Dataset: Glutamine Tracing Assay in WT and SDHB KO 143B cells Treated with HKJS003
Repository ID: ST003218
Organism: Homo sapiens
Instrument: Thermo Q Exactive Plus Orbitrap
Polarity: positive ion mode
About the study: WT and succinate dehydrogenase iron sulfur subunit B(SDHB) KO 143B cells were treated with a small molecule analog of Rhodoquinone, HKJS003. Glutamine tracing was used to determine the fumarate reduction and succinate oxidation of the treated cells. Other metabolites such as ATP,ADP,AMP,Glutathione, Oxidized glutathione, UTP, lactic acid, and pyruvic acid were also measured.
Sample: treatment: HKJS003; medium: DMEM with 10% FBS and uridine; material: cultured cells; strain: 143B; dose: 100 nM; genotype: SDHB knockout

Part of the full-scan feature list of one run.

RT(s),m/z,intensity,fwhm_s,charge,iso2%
544,439.073,9.6e4,6,-,-
544,431.028,8.4e4,14,-,-
544,264.055,8.2e4,16,-,-
545,315.103,9.5e4,14,-,-
545,121.088,8.6e4,130,-,-
545,794.159,6.9e4,11,-,-
546,423.079,2.4e5,9,-,-
546,791.155,2.1e5,14,1,-
546,192.033,1.4e5,13,-,-
546,289.977,1.1e5,14,-,-
546,194.033,1.0e5,10,-,-
546,213.040,1.0e5,11,-,-
546,455.075,6.8e4,11,-,-
546,185.184,6.5e4,90,-,-
546,325.043,5.3e4,22,-,-
546,195.138,5.0e4,16,-,-
546,184.133,4.5e4,9,-,-
546,146.027,4.0e4,7,-,-
546,127.123,3.5e4,19,-,-
548,216.014,2.4e5,13,-,-
548,625.116,2.3e5,13,-,-
548,184.097,1.8e5,11,-,-
548,290.020,1.6e5,14,-,-
548,616.046,1.3e5,9,-,-
548,819.124,1.1e5,9,-,-
548,316.056,8.5e4,9,-,-
548,255.147,8.2e4,12,-,-
548,169.063,8.0e4,12,-,-
548,588.076,7.3e4,13,-,-
548,158.137,6.3e4,20,-,-
548,214.099,6.1e4,22,-,-
548,331.003,5.7e4,13,-,-
548,136.048,5.1e4,7,-,-
548,195.017,5.0e4,10,-,-
548,841.107,4.6e4,7,-,-
548,111.044,4.5e4,26,-,-
548,199.133,3.9e4,17,-,-
549,139.052,4.0e5,13,-,-
549,422.036,3.9e5,11,-,-
549,132.077,3.1e5,13,-,-
549,234.025,2.8e5,13,-,-
549,250.130,2.2e5,13,-,-
549,626.114,1.7e5,11,-,-
549,340.028,1.4e5,14,-,-
549,147.076,1.0e5,20,-,-
549,324.059,6.6e4,12,-,-
549,113.048,5.8e4,12,-,-
549,183.169,4.2e4,42,-,-
549,259.114,3.3e4,7,-,-
551,245.113,3.8e5,14,1,-
551,630.072,3.8e5,14,1,19
551,207.091,3.7e5,13,-,-
551,144.066,2.9e5,14,-,-
551,141.059,1.9e5,11,-,-
551,145.063,1.8e5,12,-,-
551,251.127,1.4e5,13,-,-
551,126.055,1.3e5,14,-,-
551,97.029,8.7e4,10,-,-
551,127.052,7.2e4,7,-,-
551,97.042,6.6e4,9,-,-
551,793.156,6.1e4,13,-,-
551,91.055,5.7e4,10,-,-
551,423.131,5.2e4,6,-,-
551,387.152,5.1e4,6,-,-
551,127.039,4.5e4,7,-,-
551,137.107,4.5e4,19,-,-
551,809.011,4.5e4,9,-,-
551,570.458,4.3e4,10,-,-
551,445.061,3.9e4,9,-,-
552,102.128,3.0e5,155,-,-
552,653.147,2.9e5,12,-,-
552,654.146,2.1e5,13,1,36
552,189.080,1.9e5,12,-,-
552,168.066,1.8e5,13,-,-
552,325.056,1.4e5,9,-,-
552,256.144,1.1e5,12,-,-
552,633.075,1.0e5,10,-,-
552,616.152,1.0e5,9,-,-
552,757.090,6.3e4,12,-,-
552,112.051,6.2e4,38,-,-
552,107.079,6.2e4,23,-,-
552,187.181,6.0e4,25,-,-
552,426.991,6.0e4,14,-,-
552,237.996,5.6e4,13,-,-
552,184.156,5.2e4,6,-,-
552,257.153,5.1e4,26,-,-
552,118.082,4.8e4,7,-,-
552,237.185,3.6e4,17,-,-
552,246.110,3.5e4,9,-,-
554,309.087,1.8e5,87,-,-
554,74.095,1.7e5,10,-,-
554,260.053,1.2e5,10,-,-
554,98.061,1.0e5,14,-,-
554,813.137,7.9e4,19,-,-
554,350.327,6.8e4,64,-,-
554,179.049,6.1e4,16,-,-
554,276.119,5.6e4,14,-,-
554,333.300,4.4e4,147,-,-
554,190.050,4.0e4,32,-,-
554,221.074,3.9e4,12,-,-
554,144.175,3.9e4,20,-,-
554,170.081,3.3e4,10,-,-
554,138.067,3.2e4,16,-,-
554,646.045,2.8e4,9,-,-
555,289.144,1.6e5,17,-,-
555,652.053,9.1e4,12,1,-
555,97.085,5.7e4,136,-,-
555,283.130,4.9e4,14,-,-
555,160.153,4.9e4,43,-,-
555,97.992,4.6e4,29,-,-
557,288.147,1.7e5,13,-,-
557,398.035,6.6e4,10,-,-
557,560.471,4.5e4,117,-,-
557,284.127,2.8e4,6,-,-
558,214.969,1.5e5,12,-,-
558,376.053,1.1e5,12,-,-
558,108.081,4.4e4,75,-,-
558,232.095,4.1e4,13,-,-
558,255.065,3.6e4,9,-,-
559,191.066,6.8e4,12,-,-
559,261.078,6.7e4,12,-,-
559,107.061,6.3e4,33,-,-
559,278.136,6.0e4,12,-,-
559,402.136,5.7e4,13,-,-
559,365.106,5.0e4,10,-,-
559,209.033,3.3e4,13,-,-
559,76.104,3.3e4,7,-,-
561,196.010,3.0e5,10,-,-
561,241.031,2.8e5,13,-,-
561,225.173,1.4e5,13,-,-
561,147.169,1.1e5,13,-,-
561,303.178,1.1e5,14,-,-
561,279.686,8.6e4,17,-,-
561,280.150,8.3e4,13,-,-
561,235.093,7.2e4,13,-,-
561,190.993,6.1e4,10,-,-
561,347.167,5.7e4,12,-,-
561,263.013,5.3e4,9,-,-
561,310.129,4.8e4,10,-,-
561,561.198,4.4e4,7,-,-
561,136.112,3.9e4,75,-,-
561,346.184,3.5e4,6,-,-
561,168.102,3.0e4,16,-,-
562,399.145,3.7e5,14,-,-
562,129.139,2.7e5,13,-,-
562,222.029,2.2e5,12,-,-
562,335.090,1.9e5,17,-,-
562,231.098,1.9e5,14,-,-
562,330.073,1.9e5,16,-,-
562,228.037,1.4e5,16,-,-
562,176.069,9.9e4,12,-,-
562,89.108,9.9e4,17,-,-
562,320.112,9.2e4,9,-,-
562,259.129,8.9e4,12,-,-
562,217.992,8.4e4,9,-,-
562,379.075,5.7e4,7,-,-
562,91.055,5.6e4,20,-,-
562,256.068,5.5e4,6,-,-
562,262.103,4.6e4,30,-,-
562,168.158,3.9e4,12,-,-
562,198.007,3.5e4,20,-,-
564,275.171,1.8e5,12,-,-
564,321.103,1.7e5,10,-,-
564,284.172,1.5e5,10,-,-
564,315.095,1.4e5,9,-,-
564,336.087,1.4e5,16,-,-
564,283.153,1.3e5,10,-,-
564,284.033,1.3e5,13,-,-
564,482.188,1.1e5,9,-,-
564,166.065,8.6e4,40,-,-
564,281.153,8.6e4,12,-,-
564,117.139,5.5e4,32,-,-
564,93.045,5.2e4,19,-,-
564,487.205,4.7e4,6,-,-
564,192.088,4.3e4,12,-,-
564,346.047,4.0e4,9,-,-
564,281.111,3.7e4,6,-,-
564,251.185,3.4e4,36,-,-
565,250.051,2.7e5,10,-,-
565,204.135,2.6e5,10,-,-
565,128.954,2.3e5,12,-,-
565,157.989,1.7e5,42,-,-
565,312.178,1.4e5,9,-,-
565,203.223,1.4e5,10,-,-
565,124.041,1.2e5,40,-,-
565,326.120,7.7e4,9,-,-
565,436.075,6.8e4,12,-,-
565,122.007,6.5e4,12,-,-
565,401.139,6.1e4,16,-,-
565,82.014,4.6e4,17,-,-
565,268.030,4.3e4,9,-,-
565,198.051,4.2e4,12,-,-
565,72.045,3.1e4,26,-,-
567,289.162,1.7e5,9,-,-
567,112.113,1.6e5,13,-,-
567,178.059,1.2e5,10,-,-
567,274.990,9.6e4,13,-,-
567,144.928,7.9e4,10,-,-
567,310.188,5.9e4,9,-,-
567,165.068,5.0e4,30,-,-
567,124.044,4.8e4,19,-,-
567,157.074,4.8e4,17,-,-
567,268.104,3.7e4,25,-,-
567,166.046,3.2e4,14,-,-
567,251.201,2.9e4,23,-,-
568,261.156,1.1e5,9,-,-
568,106.053,5.9e4,72,-,-
568,309.166,5.6e4,7,-,-
568,331.070,5.0e4,16,-,-
568,147.079,4.8e4,17,-,-
568,351.064,4.5e4,12,-,-
568,150.059,3.9e4,62,-,-
568,128.082,3.7e4,22,-,-
568,436.343,3.5e4,13,-,-
568,163.076,2.3e4,14,-,-
568,155.107,2.3e4,10,-,-
570,164.930,1.3e5,7,-,-
570,253.009,9.8e4,17,-,-
570,220.926,9.6e4,6,-,-
570,326.014,9.3e4,9,-,-
570,363.999,8.7e4,6,-,-
570,97.029,7.2e4,14,-,-
571,262.907,1.4e5,6,-,-
571,141.114,8.1e4,218,-,-
571,342.017,6.2e4,6,-,-
571,304.033,4.8e4,6,-,-
573,283.019,1.5e5,22,-,-
573,209.059,1.2e5,14,-,-
573,380.858,9.4e4,26,-,-
573,300.984,7.8e4,73,-,-
573,325.056,5.6e4,10,-,-
573,263.124,5.2e4,9,-,-
573,87.100,3.6e4,38,-,-
573,133.080,3.2e4,49,-,-
574,221.077,5.8e4,12,-,-
574,107.066,3.1e4,14,-,-
574,87.056,2.9e4,9,-,-
575,380.132,6.0e4,12,-,-
575,94.046,3.8e4,17,-,-
575,421.984,3.7e4,14,-,-
577,357.056,7.4e4,13,-,-
577,120.966,5.9e4,26,-,-
577,501.950,3.8e4,16,-,-
577,81.034,3.8e4,9,-,-
577,240.142,2.6e4,12,-,-
578,416.861,3.7e5,13,-,-
578,438.843,2.8e5,17,-,-
578,134.027,2.1e5,14,-,-
578,461.919,2.0e5,17,-,-
578,338.077,1.5e5,13,-,-
578,306.095,1.3e5,22,-,-
578,140.011,8.7e4,22,-,-
578,638.928,8.3e4,9,-,-
578,381.952,7.6e4,23,-,-
578,433.887,5.4e4,13,-,-
578,316.895,4.2e4,17,-,-
578,126.078,3.7e4,58,-,-
578,261.031,3.7e4,19,-,-
578,160.043,3.6e4,13,-,-
578,237.185,3.2e4,22,-,-
578,207.005,3.2e4,9,-,-
578,114.055,2.6e4,17,-,-
580,245.057,4.1e5,19,1,-
580,88.022,3.5e5,17,-,-
580,336.894,2.7e5,17,-,-
580,109.029,2.2e5,13,-,-
580,267.065,2.1e5,13,-,-
580,290.146,1.2e5,13,-,-
580,322.016,1.1e5,14,-,-
580,498.810,6.4e4,19,-,-
580,476.827,5.3e4,13,-,-
580,377.969,4.5e4,10,-,-
580,316.101,3.5e4,42,-,-
580,272.053,3.3e4,12,-,-
580,344.228,3.3e4,29,-,-
580,253.093,3.2e4,12,-,-
580,163.054,3.2e4,17,-,-
580,210.113,3.1e4,25,-,-
581,224.072,3.1e5,13,-,-
581,320.021,2.5e5,16,-,-
581,278.995,2.4e5,16,-,-
581,376.971,1.5e5,14,-,-
581,98.985,1.4e5,19,-,-
581,280.990,1.1e5,16,-,-
581,378.967,8.0e4,13,-,-
581,321.018,7.6e4,14,-,-
581,279.992,6.0e4,17,-,-
581,474.949,4.9e4,16,-,-
581,91.054,4.5e4,29,-,-
581,313.322,3.8e4,97,-,-
581,116.098,3.8e4,19,-,-
581,353.921,3.5e4,9,-,-
581,205.004,3.5e4,41,-,-
581,454.816,3.4e4,7,-,-
581,208.133,3.4e4,23,-,-
581,168.158,3.1e4,9,-,-
581,235.005,3.0e4,6,-,-
581,143.118,2.9e4,29,-,-
581,258.206,2.7e4,12,-,-
581,167.093,2.6e4,17,-,-
581,308.101,2.2e4,17,-,-
583,131.118,2.8e5,19,-,-
583,460.825,8.2e4,17,-,-
583,256.928,7.4e4,19,-,-
583,186.113,5.2e4,36,-,-
583,152.071,4.9e4,40,-,-
583,456.841,4.2e4,17,-,-
583,601.852,3.9e4,16,-,-
583,171.005,3.5e4,9,-,-
583,259.957,3.3e4,14,-,-
583,383.218,2.3e4,14,-,-
583,83.050,2.3e4,12,-,-
584,146.980,1.9e5,109,-,-
584,262.140,1.6e5,13,-,-
584,414.884,1.2e5,19,-,-
584,357.934,1.1e5,26,-,-
584,133.125,9.4e4,17,-,-
584,396.861,8.8e4,16,-,-
584,398.953,4.6e4,19,-,-
584,578.776,3.5e4,16,-,-
584,132.066,3.4e4,39,-,-
584,192.988,3.1e4,6,-,-
584,300.202,2.6e4,9,-,-
585,102.128,2.7e5,43,-,-
585,240.925,4.7e4,27,-,-
585,147.078,4.0e4,32,-,-
585,570.458,3.9e4,22,-,-
585,521.886,3.9e4,13,-,-
585,267.039,3.7e4,19,-,-
585,251.201,3.5e4,23,-,-
585,292.103,3.5e4,9,-,-
585,188.129,3.2e4,39,-,-
587,243.027,2.0e5,19,-,-
587,358.876,1.5e5,23,-,-
587,297.120,1.4e5,10,-,-
587,118.089,1.2e5,6,-,-
587,304.162,5.6e4,17,-,-
587,313.123,4.5e4,12,-,-
587,335.932,4.4e4,20,-,-
587,280.163,3.7e4,167,-,-
587,218.943,3.6e4,22,-,-
587,89.073,3.1e4,27,-,-
587,225.016,2.8e4,6,-,-
588,310.113,1.7e5,10,-,-
588,298.116,8.7e4,10,-,-
588,311.110,8.6e4,10,-,-
588,278.910,8.5e4,16,-,-
588,261.037,8.4e4,22,-,-
588,219.005,7.7e4,9,-,-
588,418.843,7.3e4,14,-,-
588,441.919,4.7e4,6,-,-
588,129.139,3.9e4,10,-,-
588,436.866,3.5e4,20,-,-
588,338.902,3.2e4,7,-,-
588,429.279,3.1e4,14,-,-
588,182.081,3.1e4,29,-,-
588,258.663,2.8e4,12,-,-
588,163.076,2.7e4,16,-,-
590,273.037,1.3e5,14,-,-
590,313.030,4.4e4,10,-,-
590,400.244,3.1e4,16,-,-
591,276.156,1.3e5,13,-,-
591,205.082,1.2e5,12,-,-
591,210.099,1.0e5,13,-,-
591,610.185,2.6e4,33,-,-
593,158.922,3.5e4,17,-,-
593,202.144,3.5e4,23,-,-
593,336.106,3.2e4,13,-,-
594,211.096,4.9e4,13,-,-
594,118.091,4.7e4,67,-,-
594,420.332,3.5e4,26,-,-
594,167.082,3.4e4,20,-,-
594,230.175,3.3e4,23,-,-
594,313.176,2.9e4,27,-,-
594,159.077,2.6e4,14,-,-
596,97.028,8.6e4,9,-,-
596,567.970,6.8e4,19,-,-
596,394.353,4.8e4,206,-,-
596,259.190,3.5e4,23,-,-
596,551.968,3.4e4,12,-,-
596,759.222,3.4e4,20,-,-
596,106.112,3.0e4,19,-,-
596,236.165,3.0e4,28,-,-
596,531.409,2.8e4,12,-,-
597,553.062,1.8e5,16,-,-
597,511.991,1.7e5,13,-,-
597,88.040,1.5e5,13,-,-
597,190.108,7.7e4,161,-,-
597,207.998,7.0e4,17,-,-
597,260.197,5.8e4,12,-,-
597,573.991,5.5e4,9,-,-
597,546.999,4.4e4,13,-,-
597,212.085,4.0e4,19,-,-
597,87.056,3.3e4,57,-,-
597,614.484,3.0e4,22,-,-
597,464.976,2.2e4,7,-,-
599,529.972,2.9e5,13,1,32
599,612.121,2.7e5,13,1,-
599,571.000,2.7e5,14,1,31
599,529.987,1.9e5,19,-,-
